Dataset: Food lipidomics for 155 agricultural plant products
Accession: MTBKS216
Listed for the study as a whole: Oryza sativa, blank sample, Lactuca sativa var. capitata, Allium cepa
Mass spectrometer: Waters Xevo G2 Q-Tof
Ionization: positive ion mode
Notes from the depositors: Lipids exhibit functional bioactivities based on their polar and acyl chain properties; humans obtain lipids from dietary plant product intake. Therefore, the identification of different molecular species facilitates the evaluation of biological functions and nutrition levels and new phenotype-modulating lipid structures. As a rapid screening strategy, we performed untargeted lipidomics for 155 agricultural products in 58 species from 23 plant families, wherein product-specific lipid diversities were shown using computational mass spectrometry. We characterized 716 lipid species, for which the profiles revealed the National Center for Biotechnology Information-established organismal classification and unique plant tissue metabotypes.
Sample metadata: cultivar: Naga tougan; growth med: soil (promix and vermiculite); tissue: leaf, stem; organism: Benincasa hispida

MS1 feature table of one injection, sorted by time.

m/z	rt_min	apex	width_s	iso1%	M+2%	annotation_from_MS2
889.793	8.52	4.2e3	6	-	-
707.687	8.54	2.1e4	7	50	12
724.714	8.54	1.1e4	8	52	14
766.751	8.54	5.8e3	7	37	-
765.740	8.54	5.4e3	8	-	-
916.820	8.56	9.1e3	8	49	23
874.780	8.59	7.3e4	6	62	20
915.809	8.59	5.7e3	8	-	-
879.736	8.59	3.2e3	6	56	-
686.638	8.61	3.5e3	8	56	-
834.708	8.61	2.3e3	10	64	-
900.797	8.65	5.7e4	10	61	24
721.738	8.65	2.0e4	7	53	13
690.617	8.65	3.2e3	7	40	-
779.790	8.65	2.3e3	5	-	-
780.806	8.67	2.1e3	8	75	27
942.838	8.69	9.2e3	10	53	-
941.824	8.69	6.2e3	10	-	-
928.827	8.73	3.4e3	10	-	-
409.382	8.75	5.7e3	8	41	9
704.631	8.76	6.6e3	7	63	16
824.768	8.80	3.6e3	6	68	-
964.809	8.80	6.3e3	8	-	-
1006.850	8.80	2.0e3	5	48	-
966.818	8.81	1.8e3	5	-	-
965.814	8.82	4.9e3	7	-	-
690.616	8.83	3.6e3	7	-	-
851.788	8.85	6.0e3	6	-	-
892.823	8.85	1.9e3	6	61	-
926.816	8.85	8.7e3	5	60	-
850.786	8.86	9.7e3	5	-	-
852.789	8.87	2.9e3	6	51	17
763.752	8.87	6.6e3	7	65	16
700.658	8.87	2.0e3	5	-	-
1022.889	8.88	3.2e3	5	-	-
822.822	8.89	1.9e3	4	-	-
917.828	8.90	3.0e3	10	-	-
876.798	8.92	2.3e4	8	56	18	TG 52:2, C55H102O6 [M+NH4]+
790.739	8.92	5.5e3	7	65	-
918.841	8.93	4.0e3	8	62	-
397.382	8.96	2.7e3	6	32	-
692.631	8.99	1.4e4	8	52	11	C47H82NO2+
675.605	8.99	4.0e3	8	-	-
676.619	8.99	2.3e3	8	-	-
718.647	8.99	2.0e3	9	50	-
944.850	9.01	3.5e3	8	46	-
902.815	9.03	2.4e4	9	65	21	TG 54:3, C57H104O6 [M+NH4]+
943.842	9.03	2.1e3	9	-	-
780.773	9.03	2.0e3	5	44	21
735.720	9.05	2.2e4	7	57	15
752.746	9.05	1.5e4	7	52	15
793.771	9.05	7.4e3	7	-	-
794.784	9.05	6.9e3	7	46	-
545.508	9.05	6.6e3	7	40	6
944.862	9.05	2.3e3	9	72	-
749.773	9.12	8.0e3	6	54	-
1022.885	9.12	2.3e3	2	-	-
871.564	9.16	1.8e3	10	-	-
928.829	9.17	5.9e3	7	75	29
828.776	9.18	4.9e3	5	-	-
829.779	9.20	3.0e3	4	-	-
978.863	9.21	2.2e3	2	56	28
830.771	9.24	2.1e3	5	-	-
992.842	9.28	4.4e4	8	74	27
1034.881	9.28	1.1e4	8	44	15
1033.868	9.28	8.6e3	7	-	-
1020.877	9.28	2.9e3	9	67	32
747.601	9.30	2.8e3	6	41	20
830.721	9.31	1.9e3	7	-	-
878.817	9.32	3.4e3	7	68	-
954.856	9.33	2.7e3	4	65	-
831.720	9.34	5.6e3	7	48	26
431.351	9.34	2.6e3	5	32	-
954.846	9.34	2.1e3	5	85	-
694.648	9.39	5.2e3	7	51	15
397.383	9.39	2.2e3	6	39	6
677.621	9.41	1.9e3	6	45	-
904.832	9.42	6.6e3	9	-	-
818.774	9.42	5.4e3	4	56	18
905.834	9.45	4.0e3	8	-	-
830.765	9.47	2.1e3	3	-	-
930.846	9.52	2.4e3	5	83	32
780.779	9.55	1.0e4	6	53	17
763.752	9.56	1.2e4	7	55	15
545.507	9.56	5.7e3	5	-	-
821.805	9.56	5.6e3	7	-	-
822.817	9.56	5.2e3	7	55	-
546.510	9.58	2.1e3	4	-	-
930.849	9.62	1.8e3	4	-	-
893.539	9.63	2.1e3	2	70	-
871.570	9.63	2.1e3	8	-	-
956.861	9.64	2.5e3	3	-	-
956.872	9.67	2.1e3	4	91	-
858.806	9.75	5.0e3	6	65	-
1020.875	9.76	2.7e4	8	75	-
1061.902	9.77	4.9e3	8	-	-
1048.897	9.77	2.1e3	8	68	-
1022.882	9.79	7.0e3	8	28	9
1062.915	9.79	6.2e3	8	-	-
747.608	9.79	1.8e3	4	57	-
792.561	9.90	6.0e3	2	54	19
893.533	9.90	3.3e3	2	57	-
872.576	9.90	1.9e3	4	-	-
932.863	9.93	2.2e3	4	-	-
900.845	9.95	2.5e3	5	-	-
391.283	9.96	2.0e3	84	-	-
898.835	9.97	1.0e4	5	73	-
858.805	9.99	3.9e3	5	77	-
809.813	10.04	2.8e3	5	19	-
808.809	10.05	4.2e3	4	-	-
791.782	10.06	3.9e3	3	-	-
850.849	10.07	2.0e3	5	-	-
884.842	10.19	3.4e3	5	65	38
1048.922	10.21	2.0e3	2	-	-
1048.907	10.25	3.6e3	9	83	28
977.881	10.25	2.1e3	3	-	-
886.837	10.26	2.8e3	6	-	-
792.561	10.27	2.8e3	2	-	-
976.884	10.28	2.9e3	6	-	-
926.867	10.46	2.6e4	6	73	23
1017.741	10.46	2.5e3	6	54	9
1015.741	10.46	1.9e3	6	-	-
968.907	10.47	4.6e3	6	69	-
967.896	10.47	3.7e3	6	-	-
954.904	10.47	2.0e3	7	62	-
391.285	10.53	2.4e3	4	-	-
967.902	10.65	2.2e3	7	-	-
966.898	10.67	4.0e3	6	-	-
913.879	10.70	6.0e3	5	-	-
912.875	10.71	8.5e3	6	-	-
954.911	10.71	2.1e3	6	-	-
914.881	10.72	2.3e3	6	-	-
391.284	10.72	2.0e3	63	-	-
954.900	10.97	1.2e4	6	75	26
996.940	11.00	2.3e3	7	-	-
915.885	11.11	3.0e3	3	-	-
915.894	11.12	3.1e3	7	55	-
914.887	11.14	4.9e3	7	-	-
994.931	11.17	1.0e4	6	-	-
996.941	11.18	3.0e3	5	-	-
1036.969	11.19	2.5e3	6	-	-
995.935	11.20	7.3e3	6	-	-
940.906	11.25	7.1e3	6	70	-
942.916	11.26	2.3e3	7	-	-
982.940	11.27	2.6e3	4	-	-
942.918	11.74	2.6e3	8	73	40
1022.962	11.82	5.3e3	7	64	-
169.134	12.06	2.3e3	28	-	-
391.283	12.41	1.9e3	19	-	-
169.133	12.53	1.8e3	33	-	-
144.983	13.42	2.1e3	7	-	-
792.558	13.42	2.0e3	2	40	-
